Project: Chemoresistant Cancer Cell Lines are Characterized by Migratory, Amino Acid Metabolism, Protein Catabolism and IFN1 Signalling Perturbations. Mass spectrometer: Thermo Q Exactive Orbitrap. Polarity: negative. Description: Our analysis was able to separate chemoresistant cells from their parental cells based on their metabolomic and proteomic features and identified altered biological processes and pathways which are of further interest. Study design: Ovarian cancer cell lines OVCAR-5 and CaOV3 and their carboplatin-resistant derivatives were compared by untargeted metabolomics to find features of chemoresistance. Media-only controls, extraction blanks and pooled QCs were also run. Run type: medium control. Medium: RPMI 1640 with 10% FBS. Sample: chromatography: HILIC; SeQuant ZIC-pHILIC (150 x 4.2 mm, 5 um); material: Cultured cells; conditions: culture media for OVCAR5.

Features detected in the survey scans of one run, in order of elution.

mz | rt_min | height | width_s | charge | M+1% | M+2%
520.1442 | 14.13 | 2.1e5 | 7 | - | - | -
336.6543 | 14.14 | 1.7e6 | 27 | - | - | -
227.9491 | 14.14 | 9.6e5 | 7 | - | - | -
172.9576 | 14.14 | 3.2e5 | 11 | - | - | -
209.9831 | 14.14 | 2.6e5 | 8 | - | - | -
214.0332 | 14.14 | 2.4e5 | 8 | - | - | -
189.0766 | 14.14 | 2.2e5 | 8 | - | - | -
163.0245 | 14.14 | 2.1e5 | 19 | - | - | -
239.0769 | 14.14 | 2.1e5 | 8 | - | - | -
276.7132 | 14.16 | 5.2e5 | 14 | - | - | -
170.0433 | 14.16 | 3.7e5 | 11 | - | - | -
190.0354 | 14.16 | 3.4e5 | 13 | - | - | -
283.0903 | 14.16 | 3.3e5 | 10 | - | - | -
492.5938 | 14.16 | 3.0e5 | 7 | - | - | -
490.5956 | 14.16 | 2.2e5 | 15 | - | - | -
401.6629 | 14.17 | 2.3e6 | 8 | - | - | -
405.6585 | 14.17 | 1.2e6 | 8 | - | - | -
399.6652 | 14.17 | 9.5e5 | 7 | - | - | -
305.7627 | 14.17 | 5.8e5 | 10 | - | - | -
298.1137 | 14.17 | 5.5e5 | 6 | - | - | -
585.2031 | 14.17 | 3.8e5 | 19 | - | - | -
240.7534 | 14.17 | 3.1e5 | 9 | - | - | -
146.0532 | 14.17 | 2.4e5 | 7 | - | - | -
403.6607 | 14.19 | 2.4e6 | 7 | - | - | -
242.0513 | 14.19 | 1.0e6 | 8 | - | - | -
218.8277 | 14.19 | 5.3e5 | 10 | - | - | -
587.2007 | 14.19 | 4.2e5 | 24 | - | - | -
407.6564 | 14.19 | 4.1e5 | 7 | - | - | -
222.8037 | 14.19 | 4.0e5 | 17 | - | - | -
180.8125 | 14.19 | 3.3e5 | 6 | - | - | -
165.0401 | 14.20 | 2.3e6 | 15 | - | - | -
217.0476 | 14.20 | 1.3e6 | 7 | - | - | -
318.7235 | 14.20 | 9.5e5 | 10 | - | - | -
178.8150 | 14.20 | 5.5e5 | 8 | - | - | -
301.7670 | 14.20 | 5.4e5 | 9 | - | - | -
229.7905 | 14.20 | 4.9e5 | 15 | - | - | -
145.0617 | 14.20 | 3.5e5 | 23 | - | - | -
176.8170 | 14.20 | 3.4e5 | 9 | - | - | -
375.1137 | 14.20 | 2.5e5 | 6 | - | - | -
146.0456 | 14.22 | 1.9e6 | 18 | - | - | -
303.7649 | 14.22 | 1.0e6 | 14 | - | - | -
132.8777 | 14.22 | 7.9e5 | 16 | - | - | -
134.8445 | 14.22 | 4.5e5 | 7 | - | - | -
212.0540 | 14.22 | 4.4e5 | 6 | - | - | -
219.0450 | 14.22 | 4.4e5 | 5 | - | - | -
332.0959 | 14.22 | 3.9e5 | 6 | - | - | -
245.0426 | 14.22 | 3.5e5 | 8 | - | - | -
300.1193 | 14.22 | 3.3e5 | 9 | - | - | -
153.0164 | 14.22 | 3.2e5 | 15 | - | - | -
134.8511 | 14.23 | 6.0e5 | 11 | - | - | -
201.0380 | 14.23 | 4.6e5 | 15 | - | - | -
87.0084 | 14.23 | 2.6e5 | 5 | - | - | -
136.8481 | 14.23 | 2.6e5 | 5 | - | - | -
245.0276 | 14.23 | 2.2e5 | 11 | - | - | -
381.1008 | 14.25 | 3.7e5 | 16 | - | - | -
188.0093 | 14.25 | 3.1e5 | 5 | - | - | -
265.9142 | 14.26 | 1.7e6 | 10 | - | - | -
263.9173 | 14.26 | 1.4e6 | 7 | - | - | -
269.9099 | 14.26 | 3.6e5 | 7 | - | - | -
131.0901 | 14.26 | 2.1e5 | 5 | - | - | -
141.0166 | 14.28 | 5.8e5 | 15 | - | - | -
275.0534 | 14.28 | 4.3e5 | 19 | - | - | -
716.4759 | 14.28 | 2.2e5 | 4 | - | - | -
188.0206 | 14.28 | 2.1e5 | 5 | - | - | -
267.9123 | 14.29 | 1.1e6 | 7 | - | - | -
134.8474 | 14.29 | 9.3e5 | 6 | - | - | -
132.8493 | 14.29 | 7.9e5 | 5 | - | - | -
94.9247 | 14.29 | 4.9e5 | 4 | - | - | -
136.8786 | 14.29 | 3.1e5 | 6 | - | - | -
115.0034 | 14.29 | 2.7e5 | 13 | - | - | -
417.0772 | 14.31 | 3.0e5 | 8 | - | - | -
146.0532 | 14.31 | 2.0e5 | 10 | - | - | -
116.9723 | 14.32 | 3.8e5 | 12 | - | - | -
129.0554 | 14.32 | 3.3e5 | 33 | - | - | -
124.9051 | 14.32 | 2.6e5 | 22 | - | - | -
425.0635 | 14.32 | 2.4e5 | 5 | - | - | -
547.1684 | 14.34 | 6.1e5 | 24 | - | - | -
132.8528 | 14.34 | 5.0e5 | 13 | - | - | -
390.1432 | 14.34 | 3.1e5 | 11 | - | - | -
221.8112 | 14.34 | 2.7e5 | 6 | - | - | -
404.0600 | 14.34 | 2.6e5 | 6 | - | - | -
205.0516 | 14.34 | 1.9e5 | 12 | - | - | -
88.0402 | 14.35 | 7.7e5 | 12 | - | - | -
120.0381 | 14.35 | 4.5e5 | 13 | - | - | -
95.0136 | 14.35 | 4.5e5 | 22 | - | - | -
285.0950 | 14.35 | 3.9e5 | 11 | - | - | -
237.0141 | 14.35 | 2.8e5 | 7 | - | - | -
85.0293 | 14.37 | 5.9e5 | 20 | - | - | -
157.0503 | 14.37 | 2.8e5 | 17 | - | - | -
112.9854 | 14.37 | 2.5e5 | 24 | - | - | -
130.0617 | 14.38 | 2.1e6 | 14 | - | - | -
310.1267 | 14.38 | 1.7e6 | 9 | - | - | -
125.0242 | 14.38 | 6.1e5 | 22 | - | - | -
293.0098 | 14.38 | 4.7e5 | 16 | - | - | -
131.0348 | 14.40 | 2.3e6 | 21 | - | - | -
87.0085 | 14.40 | 7.8e5 | 16 | - | - | -
115.0398 | 14.40 | 2.6e5 | 10 | - | - | -
368.1080 | 14.41 | 1.0e6 | 19 | - | - | -
199.1701 | 14.41 | 3.9e5 | 7 | - | - | -
149.0451 | 14.43 | 1.7e6 | 18 | - | - | -
